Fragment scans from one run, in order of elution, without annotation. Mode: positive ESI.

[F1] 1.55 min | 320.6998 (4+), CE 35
m/z,RelativeIntensity
95.0859,28.8
97.1016,25.8
109.1014,18.3
114.5653,18.7
123.1170,75.9
143.0941,96.6
145.0497,21.6
159.0653,20.5
184.1333,18.1
202.1073,100.0
216.1231,56.1
245.1499,21.9
250.1543,36.4
303.3044,42.9

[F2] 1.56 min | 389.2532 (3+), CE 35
m/z,RelativeIntensity
81.0705,19.2
102.0918,29.9
123.1170,55.5
143.0941,38.8
184.1332,24.2
193.1384,18.4
202.1074,100.0
216.1230,43.0
223.0636,34.4
225.0430,24.3
284.1854,17.9
284.6832,18.5
285.1822,18.4
299.0613,24.2

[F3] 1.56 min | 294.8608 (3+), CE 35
m/z,RelativeIntensity
81.0704,16.3
102.0917,19.9
123.1170,57.8
143.0941,55.1
145.0495,21.1
193.1387,17.1
202.1073,100.0
204.2537,16.9
216.1228,40.6
223.4876,16.6
250.1542,20.4
264.6681,14.3
302.1954,23.4
304.8723,16.7

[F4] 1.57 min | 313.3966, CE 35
m/z,RelativeIntensity
114.5654,12.8
123.1171,41.4
143.0941,55.1
145.0495,22.4
159.0652,12.0
184.1331,12.5
193.1334,7.1
202.1074,100.0
213.6397,7.3
216.1229,31.5
227.1391,12.0
243.1468,11.1
245.1492,12.9
250.1541,13.8

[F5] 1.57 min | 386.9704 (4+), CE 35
m/z,RelativeIntensity
114.5655,14.4
118.0687,22.1
123.1171,41.3
143.0941,52.1
145.0497,22.1
184.1334,19.7
190.1248,16.1
202.1074,100.0
216.1229,29.6
250.1538,16.7
284.1861,11.7
304.8622,23.6
304.8845,20.5
318.1749,15.8

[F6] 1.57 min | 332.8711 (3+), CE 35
m/z,RelativeIntensity
81.0704,33.0
84.0813,17.9
123.1171,69.3
143.0942,74.8
145.0496,26.3
159.0652,23.1
190.1248,20.6
202.1074,100.0
216.1231,78.5
223.0637,23.8
244.1332,23.6
250.1544,29.5
261.4980,16.4
416.2279,21.1

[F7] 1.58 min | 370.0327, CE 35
m/z,RelativeIntensity
143.0942,51.6
145.0496,20.3
159.0652,10.1
184.1331,17.2
202.1074,100.0
203.1108,9.0
216.1232,31.0
227.1392,10.0
245.1492,13.7
250.1543,13.2
284.1852,16.7
284.6830,17.9
285.0092,17.2
324.2165,8.7

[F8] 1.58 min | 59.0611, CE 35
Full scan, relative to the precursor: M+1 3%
m/z,RelativeIntensity
58.0659,1.3
59.0611,100.0

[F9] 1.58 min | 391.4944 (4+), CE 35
m/z,RelativeIntensity
123.1170,47.3
143.0941,41.9
145.0495,19.0
149.0234,92.4
159.0652,15.9
184.1331,18.7
202.1074,100.0
216.1230,60.7
245.1495,11.9
250.1543,20.3
284.1854,15.0
284.6833,23.5
285.1822,13.3
416.2275,11.3

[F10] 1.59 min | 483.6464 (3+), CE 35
m/z,RelativeIntensity
102.0917,21.6
123.1170,53.6
143.0940,16.6
184.1333,24.3
202.1074,100.0
216.1232,43.3
245.1496,13.2
284.1855,21.3
284.6831,29.5
285.1822,28.3
334.7275,19.8
412.2732,14.2
483.6477,15.6
485.2851,17.7

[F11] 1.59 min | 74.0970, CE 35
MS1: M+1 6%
m/z,RelativeIntensity
54.5904,1.1
54.8459,1.1
56.0503,33.1
56.9562,1.1
57.0342,1.9
57.0454,3.4
57.0536,3.4
64.7204,1.3
67.2726,1.2
67.4028,1.3
70.0939,1.1
74.0971,100.0

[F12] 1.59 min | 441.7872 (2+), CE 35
m/z,RelativeIntensity
81.0704,30.0
84.0813,28.1
102.0917,40.9
123.1170,82.6
143.0941,27.8
159.0651,26.1
184.1331,34.7
202.1073,100.0
216.1230,97.8
284.1856,26.2
284.6831,41.1
334.7273,43.7
335.2290,23.5
441.7878,44.8

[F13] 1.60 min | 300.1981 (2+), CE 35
m/z,RelativeIntensity
81.0704,39.4
84.0813,19.7
102.0917,52.1
120.0575,28.9
123.1169,88.9
143.0940,82.2
145.0495,35.3
159.0653,20.6
193.1383,75.5
202.1073,100.0
216.1229,55.4
245.1492,25.3
250.1544,31.3
300.1984,22.9

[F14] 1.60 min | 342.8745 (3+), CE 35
m/z,RelativeIntensity
81.0704,28.5
102.0918,20.3
123.1170,74.1
139.0025,13.9
143.0941,64.0
145.0496,37.4
157.0131,19.2
159.0653,16.3
190.1243,15.7
202.1073,100.0
216.1230,35.5
245.1491,14.2
246.1337,17.3
250.1544,14.6

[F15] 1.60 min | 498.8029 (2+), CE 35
m/z,RelativeIntensity
81.0704,13.5
84.0813,20.5
123.1170,44.8
159.0652,22.8
184.1332,15.1
202.1073,59.9
216.1230,100.0
284.1854,14.2
284.6833,23.7
285.1816,17.1
391.7431,30.3
392.2447,12.6
485.2858,11.2
498.8031,12.3

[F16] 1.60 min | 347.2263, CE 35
m/z,RelativeIntensity
123.1170,45.0
143.0941,53.9
145.0496,22.0
159.0654,11.3
184.1333,18.4
190.1248,13.2
193.1383,13.5
202.1073,100.0
216.1230,37.6
245.1495,13.1
250.1542,12.1
284.1856,14.3
284.6833,17.3
302.1960,11.7

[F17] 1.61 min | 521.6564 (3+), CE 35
m/z,RelativeIntensity
123.1170,46.2
145.0495,13.3
159.0653,24.0
184.1332,22.3
202.1073,93.2
216.1230,100.0
284.1857,23.0
284.6832,29.0
285.1811,25.5
299.0614,11.8
391.7430,17.0
450.2840,13.9
485.2852,21.7
699.4064,13.9

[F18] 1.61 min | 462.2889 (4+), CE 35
m/z,RelativeIntensity
143.0941,29.6
145.0495,19.3
159.0652,14.0
184.1332,24.2
202.1074,100.0
216.1230,62.0
223.0635,11.7
250.1542,18.2
284.1855,20.1
284.6831,29.2
285.1815,16.7
299.0614,21.2
485.2857,18.9
699.4071,9.9

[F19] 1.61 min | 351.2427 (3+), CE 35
m/z,RelativeIntensity
81.0704,24.8
102.0917,31.8
120.0577,14.3
123.1170,68.5
143.0942,41.3
145.0495,19.9
184.1332,22.7
193.1385,33.1
202.1073,100.0
216.1230,18.2
245.1494,15.2
284.6832,13.6
317.8802,16.0
334.7275,14.2

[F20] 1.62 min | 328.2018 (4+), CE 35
m/z,RelativeIntensity
102.0917,13.9
114.5654,11.5
123.1170,64.5
143.0941,61.0
145.0495,32.6
184.1333,18.0
193.1382,11.8
202.1073,100.0
216.1230,30.7
243.1466,11.5
245.1495,17.9
246.1339,11.0
250.1544,16.0
346.1497,10.9

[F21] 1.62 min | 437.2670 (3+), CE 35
m/z,RelativeIntensity
102.0918,23.0
123.1170,67.1
143.0941,37.5
145.0497,26.9
149.0233,20.3
159.0652,17.9
184.1332,24.3
202.1074,100.0
216.1231,41.4
246.1337,18.9
284.1853,17.4
284.6832,24.3
285.1819,20.0
346.1495,15.4

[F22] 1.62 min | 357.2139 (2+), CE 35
m/z,RelativeIntensity
81.0705,22.3
84.0814,16.3
115.0393,18.4
123.1170,66.7
143.0941,100.0
143.5960,15.4
145.0496,21.9
159.0652,37.0
184.1332,17.2
202.1074,82.4
216.1230,99.6
250.1543,77.9
250.6560,23.8
416.2278,15.0

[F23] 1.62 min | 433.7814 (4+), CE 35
m/z,RelativeIntensity
123.1171,42.9
143.0942,24.8
145.0496,14.2
184.1333,18.1
193.1384,9.5
202.1074,100.0
216.1232,27.9
284.1856,21.0
284.6832,25.1
285.1825,18.1
334.7277,13.8
393.2618,10.9
485.2850,17.0
585.3745,10.5

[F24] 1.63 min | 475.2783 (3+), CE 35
m/z,RelativeIntensity
123.1170,73.8
143.0941,37.8
145.0496,31.1
159.0651,39.3
184.1333,24.6
202.1073,100.0
215.1151,19.0
216.1230,93.4
250.1543,24.2
284.6831,27.3
285.1821,19.4
346.1496,22.0
360.1650,18.9
363.1712,20.3

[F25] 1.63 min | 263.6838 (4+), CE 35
m/z,RelativeIntensity
81.0705,26.3
102.0918,45.7
120.0576,42.4
122.0545,18.8
123.1171,91.5
143.0941,52.5
145.0496,20.3
193.1387,70.4
193.6402,15.6
202.1074,100.0
245.1499,20.8
302.1960,36.1
304.8778,19.5
345.2379,18.6

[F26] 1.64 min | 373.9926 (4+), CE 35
m/z,RelativeIntensity
123.1170,57.7
143.0941,37.4
145.0495,19.5
171.1254,16.6
184.1332,22.9
202.1074,100.0
216.1230,35.6
245.1497,13.8
246.1336,12.0
284.1855,15.6
284.6831,18.8
285.1817,12.1
303.2048,14.7
324.2164,11.1

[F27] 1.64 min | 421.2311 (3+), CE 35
m/z,RelativeIntensity
118.0688,28.8
123.1170,71.0
143.0941,52.4
145.0494,20.0
184.1334,27.1
198.0249,15.3
202.1074,100.0
216.1230,46.5
245.1498,12.6
250.1541,24.0
284.1854,14.2
318.1733,19.1
324.2166,14.2
601.3517,22.5

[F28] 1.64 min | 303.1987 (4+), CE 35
m/z,RelativeIntensity
102.0918,16.5
113.0600,27.7
114.5655,22.7
121.1015,14.0
123.1170,89.4
143.0941,61.8
145.0495,29.8
165.1070,16.5
184.1335,21.2
193.1385,24.8
202.1073,100.0
216.1230,34.2
245.1488,18.9
246.1339,16.3

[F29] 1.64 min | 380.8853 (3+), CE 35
m/z,RelativeIntensity
81.0704,36.2
84.0813,15.8
102.0917,15.7
120.0576,17.1
123.1170,77.1
143.0941,60.2
145.0495,38.6
159.0652,37.3
184.1332,17.8
202.1073,100.0
215.1151,15.2
216.1230,70.7
250.1540,16.4
346.1497,26.3

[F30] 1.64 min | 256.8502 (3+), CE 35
m/z,RelativeIntensity
81.0704,27.5
102.0917,64.6
123.1171,66.4
143.0938,33.0
145.0497,20.7
193.1395,68.8
202.1074,100.0
202.3628,19.9
212.0955,35.6
239.1388,23.9
240.1956,19.3
302.1963,44.2
304.8830,19.1
345.2383,21.6

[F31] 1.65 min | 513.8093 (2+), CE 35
m/z,RelativeIntensity
81.0704,26.2
84.0813,32.0
102.0917,28.6
123.1169,79.6
145.0496,24.2
159.0651,29.7
184.1331,25.1
202.1073,100.0
216.1231,87.2
246.1336,44.6
284.6829,38.7
285.1820,23.9
406.7488,24.3
513.8085,28.9

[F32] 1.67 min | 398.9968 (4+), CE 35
m/z,RelativeIntensity
123.1170,54.2
143.0941,52.7
145.0495,28.6
157.0496,19.3
184.1332,21.3
193.1386,12.7
202.1073,100.0
216.1230,33.3
245.1496,14.5
246.1337,16.2
284.1854,15.5
284.6831,23.0
285.1812,13.0
346.1491,14.4

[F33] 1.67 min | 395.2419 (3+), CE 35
m/z,RelativeIntensity
84.0813,19.6
102.0918,13.9
120.0576,60.1
122.0547,29.0
123.1170,67.2
143.0941,35.3
145.0495,24.5
159.0651,18.5
184.1331,20.8
202.1073,100.0
216.1229,52.0
250.1542,12.8
284.1854,22.9
284.6830,12.5

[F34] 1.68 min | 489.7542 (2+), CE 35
m/z,RelativeIntensity
81.0705,29.5
84.0813,29.3
118.0687,36.8
120.0576,35.8
123.1169,81.5
145.0494,23.5
159.0651,19.1
202.1073,100.0
216.1229,81.0
284.1856,17.6
285.1801,17.3
318.1729,21.1
449.7762,31.8
450.2779,20.6

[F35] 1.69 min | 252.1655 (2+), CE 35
m/z,RelativeIntensity
80.0268,10.7
81.0704,22.2
102.0917,50.1
120.0576,100.0
122.0546,12.7
123.1170,68.3
143.0937,10.6
145.0497,11.3
171.1252,9.9
202.1074,53.3
202.1214,28.1
252.1662,29.1
302.1961,75.0
303.1991,9.5

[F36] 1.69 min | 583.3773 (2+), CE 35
m/z,RelativeIntensity
84.0813,36.3
102.0917,59.0
123.1169,62.3
159.0651,21.3
184.1695,25.1
202.1073,87.0
216.1229,100.0
284.1855,26.9
284.6830,20.3
285.1805,27.4
375.7666,18.8
476.3166,18.8
485.2856,18.2
583.3770,51.0

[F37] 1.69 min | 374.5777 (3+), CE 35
m/z,RelativeIntensity
81.0704,21.4
84.0813,18.5
102.0917,18.1
123.1170,64.5
143.0941,38.6
145.0495,20.1
159.0653,11.7
171.1254,21.4
184.1332,20.0
202.1073,100.0
216.1230,40.3
246.1337,11.0
284.1852,15.2
284.6834,12.3

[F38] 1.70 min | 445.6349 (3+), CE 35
m/z,RelativeIntensity
102.0917,38.7
123.1170,56.0
143.0941,22.1
145.0495,22.7
184.1333,26.9
202.1073,100.0
216.1230,18.4
284.1852,23.4
284.6833,23.4
285.1820,20.0
334.7274,30.2
359.0282,20.9
445.6357,26.5
585.3732,21.0

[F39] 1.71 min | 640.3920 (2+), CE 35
m/z,RelativeIntensity
123.1170,39.6
159.0652,21.7
166.1589,11.0
202.1073,53.8
216.1230,100.0
284.1855,14.0
284.6828,12.2
285.1804,18.8
298.2013,18.7
391.7430,18.2
432.7822,12.7
485.2857,13.7
533.3323,13.2
640.3923,17.4

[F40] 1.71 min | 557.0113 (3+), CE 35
m/z,RelativeIntensity
119.0858,24.3
123.1171,24.3
127.0754,14.9
133.0860,100.0
143.0939,14.6
177.1120,36.8
202.1076,32.7
216.1230,22.0
252.2681,19.1
270.2789,29.0
357.0673,14.2
520.5083,17.9
538.5192,68.8
539.5220,29.5

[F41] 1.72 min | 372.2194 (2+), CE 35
m/z,RelativeIntensity
81.0704,38.6
84.0813,26.0
102.0917,43.7
120.0576,29.2
123.1170,100.0
143.0941,99.7
145.0495,42.6
159.0652,39.6
193.1385,27.8
202.1073,93.8
216.1230,79.0
246.1336,49.6
250.1543,39.0
265.1595,43.3

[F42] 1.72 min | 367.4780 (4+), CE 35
m/z,RelativeIntensity
120.0577,35.4
122.0546,9.5
123.1170,57.2
143.0942,38.8
145.0496,24.4
159.0650,10.2
184.1333,15.0
202.1074,100.0
216.1231,34.9
245.1498,9.9
250.1539,11.3
284.1855,14.8
284.6832,13.6
485.2851,10.5

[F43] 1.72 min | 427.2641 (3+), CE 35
m/z,RelativeIntensity
123.1170,53.7
143.0940,47.6
145.0495,18.7
159.0651,25.0
184.1332,27.9
202.1073,100.0
216.1229,91.2
250.1542,30.3
284.1854,18.5
284.5171,13.2
284.6830,24.8
285.1835,18.8
355.8906,24.7
485.2858,13.1

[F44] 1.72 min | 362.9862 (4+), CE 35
m/z,RelativeIntensity
102.0917,22.7
123.1170,53.4
143.0941,48.8
145.0495,20.3
184.1332,22.6
193.1385,20.6
202.1073,100.0
216.1230,36.4
227.1390,12.0
245.1493,16.5
250.1542,13.9
284.1856,14.5
284.6832,25.4
302.1960,14.0

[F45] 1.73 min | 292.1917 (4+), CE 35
m/z,RelativeIntensity
81.0704,25.3
84.0813,12.5
102.0917,27.1
123.1170,78.3
143.0941,73.4
145.0495,27.6
162.0760,12.5
184.1331,18.8
193.1385,34.3
202.1073,100.0
216.1230,32.3
245.1496,19.8
250.1541,19.8
302.1961,26.9

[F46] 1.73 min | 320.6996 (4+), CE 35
m/z,RelativeIntensity
114.5654,16.6
123.1170,67.6
143.0941,77.8
145.0495,23.9
159.0652,19.3
184.1331,20.8
202.1073,100.0
213.6399,15.6
216.1230,61.3
227.1388,13.9
243.1462,16.0
245.1496,16.0
250.1543,32.0
416.2276,16.7

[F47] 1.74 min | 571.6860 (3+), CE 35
m/z,RelativeIntensity
123.1170,42.9
133.0860,60.1
145.0496,16.7
159.0651,37.3
177.1121,21.9
202.1073,61.5
216.1230,100.0
284.6830,22.4
285.1815,19.7
346.1494,14.4
360.1648,24.1
391.7431,15.2
463.7642,25.3
464.2664,14.4

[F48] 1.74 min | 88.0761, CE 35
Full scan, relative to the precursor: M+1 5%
m/z,RelativeIntensity
64.9496,0.7
65.0696,0.5
70.0658,6.5
72.0450,1.9
88.0762,100.0

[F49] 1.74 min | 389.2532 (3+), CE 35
m/z,RelativeIntensity
81.0704,18.1
102.0917,29.9
123.1169,60.3
143.0940,45.4
145.0495,18.0
184.1331,25.0
193.1384,24.6
202.1073,100.0
216.1229,54.1
223.0636,17.9
250.1540,18.1
284.1853,20.8
284.6829,25.7
317.8799,24.8

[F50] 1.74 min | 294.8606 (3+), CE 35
m/z,RelativeIntensity
81.0704,27.1
102.0917,40.7
123.1169,79.7
143.0940,71.9
145.0495,25.3
159.0651,17.8
184.1332,18.5
193.1385,33.6
202.1072,100.0
216.1229,57.6
223.4874,23.7
245.1494,19.3
250.1541,19.4
302.1958,28.3

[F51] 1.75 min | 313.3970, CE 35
m/z,RelativeIntensity
114.5654,13.2
123.1170,58.0
143.0941,63.9
143.5958,11.9
145.0496,22.6
184.1332,18.3
190.1246,17.0
202.1073,100.0
206.1642,11.7
216.1230,39.8
227.1391,14.3
243.1464,11.9
245.1495,17.5
250.1543,19.4

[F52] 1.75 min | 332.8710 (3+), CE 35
m/z,RelativeIntensity
81.0704,25.3
114.5654,15.4
123.1170,72.0
143.0941,81.4
145.0495,25.3
159.0652,27.5
184.1331,17.5
190.1245,27.8
202.1073,100.0
216.1229,93.8
245.1496,17.8
250.1540,36.1
261.4981,20.8
416.2274,27.2

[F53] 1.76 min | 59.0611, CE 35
m/z,RelativeIntensity
51.2586,1.0
52.9447,1.0
53.6757,1.1
59.0611,100.0

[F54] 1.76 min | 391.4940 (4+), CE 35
m/z,RelativeIntensity
123.1170,49.2
143.0941,52.6
145.0495,17.6
149.0233,70.5
159.0652,20.8
184.1331,24.7
202.1073,100.0
216.1230,64.5
245.1496,10.9
250.1542,25.0
284.1854,15.7
284.6834,25.7
285.1831,15.7
416.2280,11.7

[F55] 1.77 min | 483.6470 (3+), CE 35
m/z,RelativeIntensity
102.0917,26.3
123.1170,54.3
145.0496,16.7
184.1332,27.3
202.1073,100.0
216.1230,51.9
284.1854,27.7
284.6831,30.3
285.1813,25.7
334.7274,24.3
412.6068,17.5
483.6465,21.5
485.2855,21.9
585.3743,17.5

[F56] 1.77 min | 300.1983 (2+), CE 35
m/z,RelativeIntensity
81.0704,16.6
102.0917,48.7
123.1170,59.2
143.0941,73.0
145.0494,12.5
159.0652,27.9
193.1385,100.0
193.6402,15.1
202.1073,58.0
216.1230,67.6
245.1496,15.6
250.1541,35.7
300.1985,28.1
302.1961,20.8

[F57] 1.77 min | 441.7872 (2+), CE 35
m/z,RelativeIntensity
81.0704,25.0
84.0813,27.9
102.0917,54.4
123.1170,75.0
159.0652,31.7
184.1331,33.1
202.1073,86.2
216.1229,100.0
284.1855,23.6
284.6830,37.9
285.1823,25.6
334.7273,66.7
335.2289,26.4
441.7876,52.5

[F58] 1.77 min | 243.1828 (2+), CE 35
m/z,RelativeIntensity
81.0704,20.3
95.0861,12.5
102.0917,100.0
123.1171,53.6
143.0941,26.4
145.0498,17.8
163.1482,18.1
193.1385,70.8
193.6404,18.6
202.1072,71.4
243.1829,62.5
302.1963,49.0
304.8690,25.6
345.2386,27.1

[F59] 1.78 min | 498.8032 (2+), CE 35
m/z,RelativeIntensity
81.0705,13.7
84.0813,18.1
89.0602,11.4
123.1170,42.5
159.0652,23.8
184.1332,15.6
202.1073,52.2
216.1230,100.0
284.1855,13.8
284.6830,24.1
285.1823,17.1
391.7432,32.8
392.2449,16.2
498.8033,13.6

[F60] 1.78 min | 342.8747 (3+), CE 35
m/z,RelativeIntensity
81.0704,25.3
84.0813,16.8
102.0917,21.7
123.1170,72.8
143.0941,87.5
145.0495,35.9
159.0652,17.9
184.1332,16.8
202.1074,100.0
216.1230,45.3
243.1465,18.2
245.1496,17.3
246.1338,18.0
346.1496,16.4

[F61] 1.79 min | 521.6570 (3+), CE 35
m/z,RelativeIntensity
123.1170,45.6
159.0652,22.5
184.1333,19.0
202.1074,86.1
216.1230,100.0
284.1856,19.6
284.6833,32.2
285.1818,23.1
299.0615,11.2
391.7433,17.1
450.2833,14.8
450.6182,13.5
485.2848,19.1
699.4059,14.0

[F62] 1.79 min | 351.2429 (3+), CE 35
m/z,RelativeIntensity
81.0705,22.0
84.0813,16.3
102.0917,38.2
123.1170,59.7
143.0941,44.6
145.0495,19.3
184.1333,20.1
193.1386,41.3
202.1073,100.0
245.1495,14.3
284.1853,15.3
284.6832,16.2
302.1960,14.4
351.2435,13.9

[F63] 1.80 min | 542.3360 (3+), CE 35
m/z,RelativeIntensity
123.1170,28.8
133.0860,73.2
155.0704,7.9
177.1122,27.8
202.1074,15.2
202.3011,10.4
216.1232,8.5
239.1490,7.8
283.1754,7.8
283.2630,24.8
284.2666,33.9
340.3210,47.1
341.3244,100.0
342.3273,13.5

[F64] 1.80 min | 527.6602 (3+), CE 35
m/z,RelativeIntensity
111.0443,10.4
113.1076,7.6
123.1171,17.2
133.0860,100.0
166.1590,8.6
177.1122,31.9
184.1698,11.5
202.1073,40.5
216.1227,8.5
239.1488,8.2
283.1751,9.3
285.1820,9.5
376.2674,11.2
476.8174,9.6

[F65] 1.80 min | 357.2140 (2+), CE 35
m/z,RelativeIntensity
81.0705,16.7
84.0813,12.8
99.0445,12.5
115.0392,20.0
123.1170,52.0
143.0941,79.4
145.0496,14.5
159.0652,40.6
184.1332,13.7
202.1073,60.0
216.1230,100.0
250.1543,79.3
250.6559,17.3
416.2276,14.2

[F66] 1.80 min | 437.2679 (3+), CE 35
m/z,RelativeIntensity
102.0917,21.7
123.1170,65.0
143.0942,34.5
145.0496,29.0
149.0234,15.3
159.0651,17.2
184.1333,26.1
202.1074,100.0
216.1231,48.1
246.1335,20.3
284.1855,17.9
284.6830,25.0
285.1830,18.0
346.1496,17.6

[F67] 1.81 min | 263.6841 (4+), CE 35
m/z,RelativeIntensity
81.0705,36.6
102.0918,44.3
120.0577,47.9
123.1171,100.0
143.0942,46.1
145.0496,26.6
184.1331,19.8
193.1387,58.6
193.6407,17.0
202.1073,95.6
202.1212,16.9
302.1962,43.1
304.8685,16.6
345.2382,19.5

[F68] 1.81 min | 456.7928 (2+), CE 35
m/z,RelativeIntensity
81.0704,20.2
84.0813,23.4
102.0917,45.0
118.0687,42.5
123.1170,76.9
145.0496,21.2
159.0653,17.6
184.1332,20.0
198.0253,100.0
202.1074,69.5
246.1334,35.9
334.7276,25.3
412.1457,61.4
456.7932,36.1

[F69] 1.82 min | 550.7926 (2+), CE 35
m/z,RelativeIntensity
95.0860,12.7
123.1171,8.4
136.0757,8.5
155.0815,9.9
183.1492,10.2
230.1134,33.3
239.2368,8.3
327.0777,57.3
337.2234,11.2
383.1403,63.4
439.2029,80.8
440.2062,9.1
495.2654,100.0
496.2688,12.5

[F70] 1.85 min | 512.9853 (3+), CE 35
m/z,RelativeIntensity
123.1170,47.4
133.0861,100.0
159.0653,18.1
177.1123,34.7
184.1334,18.0
202.1074,83.8
216.1231,59.1
246.1336,37.3
256.2637,21.7
283.2633,18.5
284.6836,36.6
334.7276,16.7
391.7439,21.9
406.7487,34.5

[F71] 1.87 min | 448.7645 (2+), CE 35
m/z,RelativeIntensity
70.0658,54.2
72.0815,60.5
74.0971,66.6
81.0705,31.4
86.0971,30.4
116.0709,100.0
120.0810,53.8
123.1170,55.1
171.1493,59.6
202.1074,67.7
337.0238,70.9
339.2891,44.0
342.1802,43.1
393.0869,62.9

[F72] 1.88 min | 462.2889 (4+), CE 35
m/z,RelativeIntensity
143.0942,25.0
159.0654,20.9
184.1332,17.9
202.1073,100.0
216.1231,61.3
223.0637,38.6
225.0430,30.8
284.1856,22.7
284.6831,29.2
285.1820,23.2
299.0619,62.1
355.0696,15.2
359.0283,18.6
485.2856,16.7

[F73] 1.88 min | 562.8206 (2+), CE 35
m/z,RelativeIntensity
118.0865,28.4
120.0810,35.9
171.1493,72.9
199.1077,62.3
217.1340,55.3
227.1027,75.9
229.1187,30.1
245.1283,51.7
282.2790,41.4
342.1812,49.0
344.1817,54.2
455.2647,56.3
472.2921,35.0
583.3235,100.0

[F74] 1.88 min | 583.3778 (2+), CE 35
m/z,RelativeIntensity
81.0705,19.3
84.0814,41.6
102.0918,62.3
123.1171,60.6
159.0653,20.6
184.1697,31.6
202.1075,89.0
216.1231,100.0
284.1858,26.4
285.1811,27.3
476.3166,31.1
502.3383,20.3
503.3365,19.2
583.3769,51.2

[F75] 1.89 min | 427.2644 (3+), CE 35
m/z,RelativeIntensity
123.1170,59.5
143.0941,56.1
145.0495,19.5
159.0652,25.6
184.1333,29.9
202.1074,100.0
215.1390,32.7
216.1230,94.7
250.1543,30.7
284.1855,18.9
284.5171,16.0
284.6832,27.8
285.1827,19.5
355.8908,22.4

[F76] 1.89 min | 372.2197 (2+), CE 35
m/z,RelativeIntensity
81.0705,35.7
102.0918,51.1
123.1171,100.0
143.0942,100.0
145.0496,36.2
159.0653,46.4
193.1385,28.3
202.1074,84.6
216.1231,85.4
246.1337,44.5
250.1544,31.6
265.1596,65.1
346.1500,27.3
372.2191,28.0

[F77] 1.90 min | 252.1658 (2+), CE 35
m/z,RelativeIntensity
80.0268,11.4
81.0704,19.8
102.0918,37.5
120.0577,100.0
123.1171,60.4
145.0497,8.4
202.1074,42.7
202.1218,25.2
202.4318,8.7
202.4433,9.6
252.1665,26.5
302.1962,56.2
303.1994,11.3
304.8698,17.0

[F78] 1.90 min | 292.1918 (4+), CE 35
m/z,RelativeIntensity
81.0705,21.6
102.0917,36.9
123.1170,76.2
143.0942,68.0
145.0496,27.3
159.0652,13.8
184.1334,16.1
193.1386,50.1
202.1074,100.0
216.1232,31.2
243.1465,14.6
245.1497,19.3
250.1541,18.2
302.1961,28.8

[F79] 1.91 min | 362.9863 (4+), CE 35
m/z,RelativeIntensity
102.0918,22.4
123.1171,61.5
143.0942,48.2
145.0496,21.4
184.1334,20.0
193.1385,20.3
202.1074,100.0
216.1230,36.8
245.1495,16.1
250.1543,13.8
284.1856,15.1
284.6835,25.0
285.1816,12.3
302.1960,15.5

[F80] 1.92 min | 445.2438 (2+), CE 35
m/z,RelativeIntensity
70.0658,75.0
72.0814,28.5
84.0814,21.6
86.0970,33.2
102.0918,42.8
123.1170,60.2
136.0757,59.5
202.1073,100.0
217.1342,22.5
229.1548,47.9
235.1439,28.1
284.6832,22.9
334.7270,26.2
359.0279,25.8

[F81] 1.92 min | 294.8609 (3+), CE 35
m/z,RelativeIntensity
81.0705,29.2
102.0917,38.2
123.1170,78.6
143.0941,77.8
145.0495,24.2
149.0234,42.8
184.1333,18.1
193.1388,35.1
202.1074,100.0
216.1230,49.5
223.4875,21.3
245.1493,18.9
250.1544,18.1
302.1960,28.2

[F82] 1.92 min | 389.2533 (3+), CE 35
m/z,RelativeIntensity
102.0917,34.3
123.1170,61.5
143.0941,49.3
184.1332,26.0
193.1385,32.0
202.1073,100.0
216.1231,57.0
223.0637,56.4
225.0429,54.1
250.1542,25.7
284.1854,20.5
284.6833,25.4
299.0616,39.2
317.8800,24.4

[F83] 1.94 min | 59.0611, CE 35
m/z,RelativeIntensity
57.7145,1.3
57.7163,1.4
59.0611,100.0

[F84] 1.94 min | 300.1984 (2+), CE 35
m/z,RelativeIntensity
81.0705,17.3
85.0653,12.2
102.0917,50.6
123.1171,58.3
143.0942,63.0
159.0652,26.4
193.1385,100.0
193.6403,19.3
202.1074,58.7
216.1230,64.8
245.1495,16.5
250.1544,31.2
300.1986,33.2
302.1959,22.5

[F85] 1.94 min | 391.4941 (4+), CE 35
m/z,RelativeIntensity
123.1170,52.3
143.0941,57.1
145.0496,20.4
149.0234,100.0
159.0654,15.0
184.1333,24.6
202.1074,98.9
216.1231,65.6
245.1494,13.3
250.1543,22.1
284.1852,13.5
284.6833,25.1
285.1826,13.6
416.2284,12.4

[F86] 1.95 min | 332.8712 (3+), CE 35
m/z,RelativeIntensity
81.0705,25.1
123.1170,81.1
143.0941,75.7
145.0495,20.5
159.0653,26.2
190.1246,29.1
202.1074,100.0
216.1230,93.2
223.0636,63.8
225.0428,26.9
245.1494,16.4
250.1544,34.7
299.0618,19.7
416.2279,26.0

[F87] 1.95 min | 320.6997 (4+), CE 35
m/z,RelativeIntensity
114.5655,15.2
120.0576,18.1
123.1171,82.2
143.0942,72.7
145.0497,26.0
159.0653,19.5
184.1332,20.0
193.1386,20.3
202.1074,100.0
216.1232,53.5
243.1463,15.3
245.1499,17.6
250.1542,31.3
416.2277,18.7

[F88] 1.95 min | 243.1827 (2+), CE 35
m/z,RelativeIntensity
62.0608,12.6
81.0705,14.7
85.0654,13.5
102.0918,100.0
123.1170,45.3
143.0942,17.1
173.1230,11.8
193.1386,84.5
193.6403,20.0
202.1074,35.6
226.1802,9.7
243.1829,66.0
302.1962,47.2
345.2383,27.2

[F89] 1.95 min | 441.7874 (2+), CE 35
m/z,RelativeIntensity
81.0705,22.9
84.0814,25.7
102.0918,59.6
123.1171,77.4
159.0653,36.2
184.1332,33.9
202.1074,90.2
216.1231,100.0
229.1548,34.0
284.1856,23.2
284.6833,33.4
334.7275,68.1
335.2290,26.9
441.7880,60.9

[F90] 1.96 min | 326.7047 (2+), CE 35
m/z,RelativeIntensity
70.0658,76.7
72.0814,48.6
84.0449,6.7
86.0970,48.3
130.0499,12.2
147.0765,37.8
169.1335,28.2
185.1648,48.9
197.1286,14.6
213.1598,18.6
227.1026,18.8
244.1291,100.0
245.1329,8.1
310.2129,6.3

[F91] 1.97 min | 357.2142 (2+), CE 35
m/z,RelativeIntensity
81.0704,16.9
84.0813,13.0
102.0918,13.4
115.0392,16.7
123.1170,50.7
143.0941,82.7
159.0652,37.1
184.1332,13.4
202.1073,53.9
216.1230,100.0
250.1542,75.9
250.6559,20.8
357.2144,11.9
416.2278,15.3

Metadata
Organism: Bacteroides fragilis
MS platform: Thermo Q-Exactive HF
Preparation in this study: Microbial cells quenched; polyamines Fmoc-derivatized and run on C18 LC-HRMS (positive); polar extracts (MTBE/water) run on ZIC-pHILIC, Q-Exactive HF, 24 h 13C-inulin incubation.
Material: microbial cells
Strain: ATCC 25285
Treatment: 13C-labelled inulin tracer
Time: 24 h
Method: HILIC-HRMS
Dataset: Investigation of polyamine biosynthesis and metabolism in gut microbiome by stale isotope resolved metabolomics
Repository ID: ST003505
